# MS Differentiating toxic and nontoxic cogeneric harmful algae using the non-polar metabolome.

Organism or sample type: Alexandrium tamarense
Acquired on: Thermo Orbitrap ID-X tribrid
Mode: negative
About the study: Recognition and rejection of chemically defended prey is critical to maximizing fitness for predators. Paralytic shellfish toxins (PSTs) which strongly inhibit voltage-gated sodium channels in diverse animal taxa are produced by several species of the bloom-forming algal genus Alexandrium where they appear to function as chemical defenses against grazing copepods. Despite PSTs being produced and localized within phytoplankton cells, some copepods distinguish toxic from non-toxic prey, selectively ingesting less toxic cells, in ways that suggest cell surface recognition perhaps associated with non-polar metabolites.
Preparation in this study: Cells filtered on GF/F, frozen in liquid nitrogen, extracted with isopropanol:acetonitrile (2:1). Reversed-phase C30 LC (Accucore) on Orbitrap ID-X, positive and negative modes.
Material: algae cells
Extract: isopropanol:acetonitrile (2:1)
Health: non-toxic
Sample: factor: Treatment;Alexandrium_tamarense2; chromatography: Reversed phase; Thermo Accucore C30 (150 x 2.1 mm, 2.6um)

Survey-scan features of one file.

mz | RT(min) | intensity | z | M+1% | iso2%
547.233 | 0.89 | 1.4e5 | - | - | -
517.191 | 0.89 | 1.2e5 | - | - | -
431.193 | 0.89 | 5.2e5 | - | - | -
341.197 | 0.89 | 4.9e5 | - | - | -
415.198 | 0.89 | 4.7e5 | - | - | -
385.187 | 0.89 | 4.6e5 | - | - | -
209.085 | 0.89 | 4.5e5 | - | - | -
371.207 | 0.89 | 4.1e5 | - | - | -
487.256 | 0.89 | 4.1e5 | - | - | -
313.166 | 0.89 | 4.1e5 | - | - | -
661.338 | 0.89 | 3.9e5 | - | - | -
399.166 | 0.89 | 3.8e5 | - | - | -
343.176 | 0.89 | 3.8e5 | - | - | -
501.235 | 0.89 | 3.1e5 | - | - | -
163.840 | 0.89 | 3.1e5 | - | - | -
571.275 | 0.89 | 3.0e5 | - | - | -
327.181 | 0.89 | 2.8e5 | - | - | -
283.155 | 0.89 | 2.8e5 | - | - | -
285.135 | 0.89 | 2.7e5 | - | - | -
375.166 | 0.89 | 2.7e5 | - | - | -
485.240 | 0.89 | 2.6e5 | - | - | -
1009.704 | 0.89 | 2.6e5 | - | - | -
429.177 | 0.89 | 2.5e5 | - | - | -
503.251 | 0.89 | 2.5e5 | - | - | -
367.176 | 0.89 | 2.5e5 | - | - | -
545.262 | 0.89 | 2.5e5 | - | - | -
397.112 | 0.89 | 2.4e5 | - | - | -
275.114 | 0.89 | 2.4e5 | - | - | -
391.189 | 0.89 | 2.2e5 | - | - | -
381.192 | 0.89 | 2.2e5 | - | - | -
433.208 | 0.89 | 2.0e5 | - | - | -
520.350 | 0.89 | 1.9e5 | - | - | -
497.276 | 0.89 | 1.9e5 | - | - | -
255.124 | 0.89 | 1.7e5 | - | - | -
295.155 | 0.89 | 1.5e5 | - | - | -
677.333 | 0.89 | 1.5e5 | - | - | -
571.312 | 0.89 | 1.5e5 | - | - | -
475.211 | 0.89 | 1.5e5 | - | - | -
491.242 | 0.89 | 1.4e5 | - | - | -
237.114 | 0.89 | 1.4e5 | - | - | -
435.203 | 0.89 | 1.4e5 | - | - | -
503.287 | 0.89 | 1.3e5 | - | - | -
321.134 | 0.89 | 1.3e5 | - | - | -
547.277 | 0.89 | 1.2e5 | - | - | -
443.229 | 0.90 | 5.5e5 | - | - | -
385.166 | 0.90 | 4.1e5 | - | - | -
241.145 | 0.90 | 3.2e5 | - | - | -
315.181 | 0.90 | 3.1e5 | - | - | -
529.267 | 0.90 | 2.8e5 | - | - | -
411.203 | 0.90 | 2.3e5 | - | - | -
511.256 | 0.90 | 2.2e5 | - | - | -
167.002 | 0.90 | 2.1e5 | - | - | -
301.166 | 0.90 | 2.1e5 | - | - | -
339.181 | 0.90 | 2.1e5 | - | - | -
227.129 | 0.90 | 1.9e5 | - | - | -
215.129 | 0.90 | 1.8e5 | - | - | -
688.325 | 0.90 | 1.7e5 | - | - | -
489.271 | 0.90 | 1.7e5 | - | - | -
709.359 | 0.90 | 1.6e5 | - | - | -
391.179 | 0.90 | 1.5e5 | - | - | -
455.193 | 0.90 | 1.5e5 | - | - | -
437.218 | 0.90 | 1.5e5 | - | - | -
601.323 | 0.90 | 1.5e5 | - | - | -
577.242 | 0.90 | 1.5e5 | - | - | -
631.297 | 0.90 | 1.4e5 | - | - | -
312.190 | 0.90 | 1.4e5 | - | - | -
369.192 | 0.91 | 3.2e5 | - | - | -
415.234 | 0.91 | 3.0e5 | - | - | -
229.145 | 0.91 | 2.9e5 | - | - | -
415.161 | 0.91 | 2.8e5 | - | - | -
469.245 | 0.91 | 2.4e5 | - | - | -
425.182 | 0.91 | 2.1e5 | - | - | -
723.339 | 0.91 | 2.1e5 | - | - | -
691.401 | 0.91 | 1.9e5 | - | - | -
555.280 | 0.91 | 1.9e5 | - | - | -
499.219 | 0.91 | 1.8e5 | - | - | -
557.260 | 0.91 | 1.8e5 | - | - | -
708.347 | 0.91 | 1.7e5 | - | - | -
383.153 | 0.91 | 1.7e5 | - | - | -
246.960 | 0.91 | 1.6e5 | - | - | -
441.177 | 0.91 | 1.6e5 | - | - | -
221.118 | 0.91 | 1.6e5 | - | - | -
525.272 | 0.91 | 1.5e5 | - | - | -
519.246 | 0.91 | 1.5e5 | - | - | -
345.191 | 0.91 | 1.4e5 | - | - | -
657.312 | 0.91 | 1.3e5 | - | - | -
449.150 | 0.92 | 7.8e5 | 1 | 25 | -
174.956 | 0.92 | 5.5e5 | - | - | -
399.202 | 0.92 | 4.0e5 | - | - | -
285.171 | 0.92 | 2.8e5 | - | - | -
475.256 | 0.92 | 2.2e5 | - | - | -
483.261 | 0.92 | 1.9e5 | - | - | -
513.235 | 0.92 | 1.7e5 | - | - | -
307.155 | 0.92 | 1.2e5 | - | - | -
687.180 | 0.93 | 5.0e5 | - | - | -
689.177 | 0.93 | 4.3e5 | - | - | -
475.219 | 0.93 | 3.8e5 | - | - | -
557.296 | 0.93 | 1.9e5 | - | - | -
259.156 | 0.93 | 1.3e5 | - | - | -
615.302 | 0.93 | 1.3e5 | - | - | -
385.223 | 0.94 | 5.3e5 | - | - | -
350.126 | 0.94 | 5.3e5 | - | - | -
255.161 | 0.94 | 3.5e5 | - | - | -
383.207 | 0.94 | 2.9e5 | - | - | -
513.272 | 0.94 | 2.8e5 | - | - | -
495.261 | 0.94 | 2.3e5 | - | - | -
515.287 | 0.94 | 2.0e5 | - | - | -
589.286 | 0.94 | 1.8e5 | - | - | -
718.384 | 0.94 | 1.4e5 | - | - | -
1068.706 | 0.94 | 1.3e5 | - | - | -
325.202 | 0.95 | 6.5e5 | - | - | -
299.187 | 0.95 | 6.4e5 | 1 | 21 | -
707.344 | 0.95 | 4.4e5 | - | - | -
387.185 | 0.95 | 3.7e5 | 1 | 22 | -
343.212 | 0.95 | 3.4e5 | - | - | -
159.975 | 0.95 | 3.0e5 | - | - | -
323.186 | 0.95 | 2.3e5 | - | - | -
381.228 | 0.95 | 2.1e5 | - | - | -
527.287 | 0.95 | 2.1e5 | - | - | -
529.303 | 0.95 | 1.8e5 | - | - | -
329.197 | 0.95 | 1.5e5 | - | - | -
305.176 | 0.95 | 1.5e5 | - | - | -
585.328 | 0.95 | 1.4e5 | - | - | -
337.202 | 0.95 | 1.3e5 | - | - | -
342.200 | 0.95 | 1.2e5 | - | - | -
688.326 | 0.96 | 5.0e5 | 1 | 17 | -
221.082 | 0.96 | 4.1e5 | - | - | -
471.261 | 0.96 | 3.4e5 | 1 | 26 | -
573.291 | 0.96 | 2.8e5 | - | - | -
807.490 | 0.96 | 2.7e5 | - | - | -
501.271 | 0.96 | 2.5e5 | - | - | -
453.250 | 0.96 | 2.4e5 | - | - | -
425.255 | 0.96 | 2.4e5 | - | - | -
543.282 | 0.96 | 2.4e5 | - | - | -
249.153 | 0.96 | 2.2e5 | - | - | -
439.234 | 0.96 | 2.1e5 | - | - | -
493.245 | 0.96 | 1.9e5 | - | - | -
541.303 | 0.96 | 1.8e5 | - | - | -
467.266 | 0.96 | 1.8e5 | - | - | -
691.442 | 0.96 | 1.6e5 | - | - | -
561.291 | 0.96 | 1.2e5 | - | - | -
672.269 | 0.97 | 6.3e5 | - | - | -
313.202 | 0.97 | 5.0e5 | - | - | -
397.223 | 0.97 | 2.7e5 | - | - | -
269.122 | 0.97 | 2.7e5 | - | - | -
457.281 | 0.97 | 2.3e5 | - | - | -
473.276 | 0.97 | 1.9e5 | - | - | -
353.197 | 0.97 | 1.9e5 | - | - | -
796.468 | 0.97 | 1.3e5 | - | - | -
455.265 | 0.98 | 2.6e5 | 1 | 39 | -
243.161 | 0.98 | 2.6e5 | - | - | -
459.260 | 0.98 | 2.0e5 | - | - | -
545.298 | 0.98 | 1.7e5 | - | - | -
659.322 | 0.98 | 1.5e5 | - | - | -
761.446 | 0.98 | 1.2e5 | - | - | -
213.056 | 0.99 | 7.5e5 | 1 | 17 | -
311.187 | 0.99 | 6.2e5 | - | - | -
339.217 | 0.99 | 6.1e5 | - | - | -
269.176 | 0.99 | 5.5e5 | 1 | 12 | -
399.239 | 0.99 | 4.5e5 | 1 | 21 | -
357.228 | 0.99 | 4.1e5 | 1 | 25 | -
373.223 | 0.99 | 3.3e5 | - | - | -
411.239 | 0.99 | 3.3e5 | - | - | -
441.250 | 0.99 | 2.6e5 | - | - | -
367.212 | 0.99 | 2.5e5 | - | - | -
301.202 | 0.99 | 2.4e5 | - | - | -
776.499 | 0.99 | 2.3e5 | 1 | 34 | -
662.341 | 0.99 | 2.1e5 | - | - | -
272.195 | 0.99 | 2.1e5 | - | - | -
1093.763 | 0.99 | 2.0e5 | 1 | 80 | -
511.292 | 0.99 | 2.0e5 | - | - | -
395.244 | 0.99 | 1.9e5 | - | - | -
747.469 | 0.99 | 1.6e5 | 1 | 40 | -
647.453 | 0.99 | 1.6e5 | - | - | -
632.365 | 0.99 | 1.4e5 | - | - | -
192.989 | 0.99 | 1.3e5 | - | - | -
669.360 | 0.99 | 1.3e5 | - | - | -
719.406 | 1.00 | 6.6e5 | 1 | 49 | 60
684.327 | 1.00 | 4.5e5 | 1 | 40 | -
369.228 | 1.00 | 4.0e5 | - | - | -
415.307 | 1.00 | 1.8e5 | - | - | -
644.274 | 1.00 | 1.5e5 | - | - | -
287.187 | 1.00 | 1.3e5 | - | - | -
701.174 | 1.00 | 1.2e5 | - | - | -
509.313 | 1.00 | 1.2e5 | - | - | -
327.218 | 1.01 | 5.8e5 | - | - | -
235.134 | 1.01 | 1.9e5 | - | - | -
673.272 | 1.01 | 1.9e5 | - | - | -
1101.708 | 1.01 | 1.6e5 | - | - | -
271.192 | 1.01 | 7.3e5 | - | - | -
685.426 | 1.01 | 4.5e5 | 1 | 41 | -
281.176 | 1.01 | 2.9e5 | - | - | -
359.126 | 1.01 | 2.3e5 | - | - | -
437.143 | 1.01 | 2.1e5 | - | - | -
553.303 | 1.01 | 1.6e5 | - | - | -
662.240 | 1.01 | 1.5e5 | - | - | -
481.281 | 1.01 | 1.5e5 | - | - | -
689.329 | 1.01 | 1.4e5 | - | - | -
487.292 | 1.01 | 1.4e5 | - | - | -
501.308 | 1.01 | 1.3e5 | - | - | -
340.221 | 1.01 | 1.3e5 | - | - | -
285.208 | 1.02 | 6.7e5 | 1 | 16 | -
355.212 | 1.02 | 3.9e5 | - | - | -
284.195 | 1.02 | 2.1e5 | - | - | -
409.223 | 1.02 | 2.0e5 | - | - | -
622.359 | 1.02 | 2.0e5 | - | - | -
351.181 | 1.02 | 1.5e5 | - | - | -
383.244 | 1.03 | 4.3e5 | 1 | 25 | -
387.239 | 1.03 | 1.4e5 | - | - | -
1116.709 | 1.03 | 1.3e5 | - | - | -
485.276 | 1.04 | 2.9e5 | 1 | 36 | -
443.265 | 1.04 | 2.8e5 | - | - | -
1009.705 | 1.04 | 2.4e5 | 1 | 62 | -
807.436 | 1.04 | 2.2e5 | - | - | -
191.108 | 1.04 | 1.3e5 | - | - | -
420.251 | 1.05 | 1.7e5 | - | - | -
555.317 | 1.05 | 1.7e5 | - | - | -
409.260 | 1.05 | 1.6e5 | - | - | -
437.201 | 1.05 | 1.3e5 | - | - | -
297.125 | 1.05 | 1.3e5 | - | - | -
353.233 | 1.06 | 4.3e5 | - | - | -
1114.711 | 1.06 | 4.0e5 | 1 | 23 | -
1158.622 | 1.06 | 2.6e5 | - | - | -
257.176 | 1.06 | 2.2e5 | - | - | -
638.354 | 1.06 | 1.9e5 | - | - | -
401.255 | 1.06 | 1.8e5 | - | - | -
717.169 | 1.06 | 1.2e5 | - | - | -
642.290 | 1.07 | 4.2e5 | 1 | 40 | 37
645.309 | 1.07 | 3.4e5 | 1 | 34 | -
469.281 | 1.07 | 2.5e5 | - | - | -
373.202 | 1.07 | 1.6e5 | - | - | -
720.307 | 1.07 | 1.5e5 | - | - | -
153.868 | 1.07 | 1.3e5 | - | - | -
1067.702 | 1.08 | 2.6e5 | - | - | -
1113.708 | 1.09 | 7.1e5 | - | - | -
413.255 | 1.09 | 4.3e5 | - | - | -
652.319 | 1.09 | 4.2e5 | - | - | -
766.297 | 1.09 | 4.0e5 | 1 | 37 | -
385.259 | 1.09 | 3.4e5 | - | - | -
769.316 | 1.09 | 3.0e5 | - | - | -
655.338 | 1.09 | 3.0e5 | 1 | 31 | -
295.192 | 1.09 | 2.1e5 | - | - | -
1115.705 | 1.09 | 2.0e5 | - | - | -
513.308 | 1.09 | 2.0e5 | - | - | -
525.308 | 1.09 | 1.9e5 | - | - | -
283.138 | 1.09 | 1.3e5 | - | - | -
511.256 | 1.09 | 1.2e5 | - | - | -
493.318 | 1.10 | 4.7e5 | 1 | 37 | -
293.176 | 1.10 | 4.6e5 | 1 | 21 | -
499.292 | 1.10 | 1.8e5 | - | - | -
534.229 | 1.10 | 1.6e5 | - | - | -
647.306 | 1.10 | 1.5e5 | - | - | -
315.218 | 1.10 | 1.3e5 | - | - | -
807.490 | 1.12 | 3.2e5 | 1 | 38 | -
1068.706 | 1.12 | 1.8e5 | - | - | -
439.270 | 1.13 | 2.2e5 | - | - | -
423.275 | 1.13 | 1.5e5 | - | - | -
427.270 | 1.13 | 3.1e5 | - | - | -
337.238 | 1.13 | 1.5e5 | - | - | -
543.319 | 1.13 | 1.3e5 | - | - | -
299.223 | 1.14 | 3.0e5 | - | - | -
342.236 | 1.14 | 2.9e5 | - | - | -
421.155 | 1.14 | 1.3e5 | - | - | -
267.114 | 1.14 | 1.3e5 | - | - | -
173.926 | 1.14 | 1.2e5 | - | - | -
297.207 | 1.15 | 5.7e5 | - | - | -
269.130 | 1.15 | 4.8e5 | 1 | 18 | -
427.234 | 1.15 | 4.2e5 | - | - | -
483.297 | 1.15 | 2.1e5 | - | - | -
1127.724 | 1.15 | 1.5e5 | 1 | 67 | -
309.153 | 1.15 | 1.3e5 | - | - | -
453.286 | 1.16 | 1.9e5 | - | - | -
367.249 | 1.17 | 5.7e5 | - | - | -
677.281 | 1.18 | 1.5e5 | - | - | -
298.211 | 1.18 | 1.3e5 | - | - | -
495.297 | 1.19 | 1.2e5 | - | - | -
499.172 | 1.20 | 2.8e5 | 1 | 30 | -
801.288 | 1.20 | 2.7e5 | 1 | 34 | -
687.310 | 1.21 | 1.7e5 | 1 | 41 | -
441.286 | 1.22 | 3.2e5 | - | - | -
684.342 | 1.22 | 2.7e5 | 1 | 47 | -
384.124 | 1.23 | 1.3e5 | - | - | -
400.279 | 1.23 | 1.2e5 | - | - | -
699.158 | 1.24 | 1.7e5 | 1 | 45 | -
368.252 | 1.24 | 1.5e5 | - | - | -
673.343 | 1.24 | 1.3e5 | - | - | -
570.364 | 1.24 | 1.3e5 | - | - | -
355.249 | 1.25 | 6.1e5 | - | - | -
397.260 | 1.25 | 3.6e5 | 1 | 30 | -
371.244 | 1.25 | 2.6e5 | - | - | -
289.181 | 1.25 | 2.5e5 | - | - | -
413.291 | 1.25 | 2.2e5 | 1 | 32 | -
255.197 | 1.25 | 3.6e5 | - | - | -
357.207 | 1.25 | 1.4e5 | 1 | 28 | -
723.375 | 1.25 | 1.4e5 | 1 | 64 | -
569.333 | 1.25 | 1.3e5 | - | - | -
429.250 | 1.26 | 2.7e5 | 1 | 29 | -
1167.657 | 1.26 | 1.8e5 | - | - | -
399.275 | 1.27 | 3.8e5 | - | - | -
471.297 | 1.27 | 2.0e5 | 1 | 32 | -
329.233 | 1.27 | 1.9e5 | - | - | -
684.305 | 1.27 | 1.4e5 | - | - | -
170.833 | 1.28 | 4.0e5 | - | - | -
709.321 | 1.28 | 1.9e5 | - | - | -
356.252 | 1.28 | 1.4e5 | - | - | -
1165.650 | 1.29 | 7.5e5 | 1 | 70 | -
502.339 | 1.29 | 1.9e5 | - | - | -
172.832 | 1.29 | 1.2e5 | - | - | -
208.098 | 1.30 | 3.9e5 | - | - | -
562.956 | 1.30 | 3.9e5 | 1 | 14 | -
168.836 | 1.30 | 2.5e5 | - | - | -
411.275 | 1.30 | 2.4e5 | - | - | -
172.830 | 1.30 | 2.2e5 | - | - | -
293.140 | 1.31 | 5.1e5 | 1 | 19 | -
415.270 | 1.32 | 2.9e5 | 1 | 28 | -
323.223 | 1.33 | 3.3e5 | 1 | 24 | -
554.333 | 1.33 | 2.1e5 | - | - | -
787.337 | 1.33 | 1.5e5 | - | - | -
359.222 | 1.34 | 1.7e5 | 1 | 26 | -
553.340 | 1.34 | 1.3e5 | - | - | -
299.149 | 1.34 | 1.2e5 | - | - | -
497.313 | 1.35 | 2.1e5 | 1 | 31 | -
467.302 | 1.35 | 1.8e5 | - | - | -
298.156 | 1.36 | 5.5e5 | - | - | -
527.324 | 1.36 | 1.5e5 | - | - | -
269.213 | 1.36 | 1.5e5 | - | - | -
311.223 | 1.37 | 7.1e5 | 1 | 19 | -
381.264 | 1.37 | 4.5e5 | - | - | -
545.254 | 1.37 | 3.2e5 | - | - | -
343.249 | 1.37 | 3.2e5 | 1 | 26 | -
341.004 | 1.37 | 1.6e5 | - | - | -
369.264 | 1.38 | 5.6e5 | - | - | -
541.339 | 1.38 | 1.4e5 | - | - | -
527.254 | 1.39 | 4.2e5 | - | - | -
536.345 | 1.39 | 3.3e5 | - | - | -
309.207 | 1.39 | 2.2e5 | 1 | 34 | -
669.258 | 1.41 | 2.8e5 | 1 | 34 | -
833.403 | 1.41 | 2.7e5 | 1 | 38 | -
461.276 | 1.41 | 2.2e5 | 1 | 47 | -
317.212 | 1.41 | 1.9e5 | - | - | -
546.257 | 1.41 | 1.3e5 | - | - | -
623.268 | 1.42 | 3.4e5 | 1 | 36 | -
337.238 | 1.42 | 1.7e5 | - | - | -
593.242 | 1.42 | 1.7e5 | - | - | -
293.213 | 1.43 | 5.6e5 | 1 | 26 | -
200.859 | 1.43 | 2.1e5 | - | - | -
509.277 | 1.43 | 1.7e5 | - | - | -
370.268 | 1.43 | 1.5e5 | - | - | -
547.254 | 1.43 | 1.4e5 | - | - | -
477.323 | 1.43 | 1.4e5 | - | - | -
453.242 | 1.43 | 1.3e5 | - | - | -
395.280 | 1.44 | 3.8e5 | - | - | -
291.197 | 1.45 | 6.7e5 | 1 | 22 | -
464.274 | 1.45 | 2.4e5 | - | - | -
481.318 | 1.45 | 1.9e5 | - | - | -
821.452 | 1.45 | 1.3e5 | - | - | -
485.313 | 1.46 | 2.1e5 | - | - | -
469.237 | 1.46 | 1.9e5 | 1 | 32 | 42
558.328 | 1.46 | 1.7e5 | - | - | -
357.264 | 1.46 | 1.6e5 | - | - | -
415.249 | 1.46 | 1.3e5 | 1 | 39 | -
645.343 | 1.47 | 1.5e5 | - | - | -
315.196 | 1.47 | 1.2e5 | - | - | -
321.174 | 1.48 | 3.5e5 | 1 | 19 | 29
612.953 | 1.49 | 3.4e5 | - | - | -
511.292 | 1.49 | 1.4e5 | - | - | -
309.174 | 1.50 | 6.8e5 | 1 | 15 | -
547.269 | 1.52 | 2.9e5 | 1 | 30 | 32
671.274 | 1.52 | 2.7e5 | 1 | 38 | -
289.181 | 1.52 | 2.6e5 | - | - | -
511.329 | 1.52 | 1.9e5 | - | - | -
419.221 | 1.52 | 1.6e5 | - | - | -
580.349 | 1.53 | 7.5e5 | 1 | 36 | 6
671.349 | 1.53 | 2.0e5 | 1 | 44 | -
823.467 | 1.54 | 2.1e5 | - | - | -
499.329 | 1.54 | 1.9e5 | - | - | -
410.299 | 1.54 | 1.7e5 | - | - | -
625.284 | 1.55 | 3.5e5 | 1 | 33 | -
556.349 | 1.55 | 2.3e5 | 1 | 38 | -
420.229 | 1.55 | 1.3e5 | - | - | -
627.284 | 1.57 | 6.9e5 | 1 | 37 | -
409.296 | 1.57 | 5.2e5 | - | - | -
173.435 | 1.57 | 1.5e5 | - | - | -
772.504 | 1.57 | 1.5e5 | 1 | 45 | -
446.313 | 1.58 | 3.1e5 | 1 | 23 | -
574.320 | 1.58 | 1.9e5 | - | - | -
967.669 | 1.58 | 1.5e5 | 1 | 41 | -
341.212 | 1.60 | 3.6e5 | 1 | 29 | -
463.217 | 1.60 | 2.3e5 | - | - | -
497.274 | 1.61 | 1.6e5 | - | - | -
259.002 | 1.61 | 1.3e5 | - | - | -
353.200 | 1.61 | 3.9e5 | 1 | 22 | -
344.231 | 1.61 | 3.1e5 | - | - | -
295.228 | 1.61 | 1.3e5 | - | - | -
359.222 | 1.62 | 2.1e5 | 1 | 26 | -
323.013 | 1.62 | 1.4e5 | - | - | -
383.223 | 1.63 | 2.0e5 | 1 | 24 | -
291.008 | 1.63 | 1.4e5 | - | - | -
293.213 | 1.65 | 1.8e5 | - | - | -
263.166 | 1.67 | 1.7e5 | - | - | -
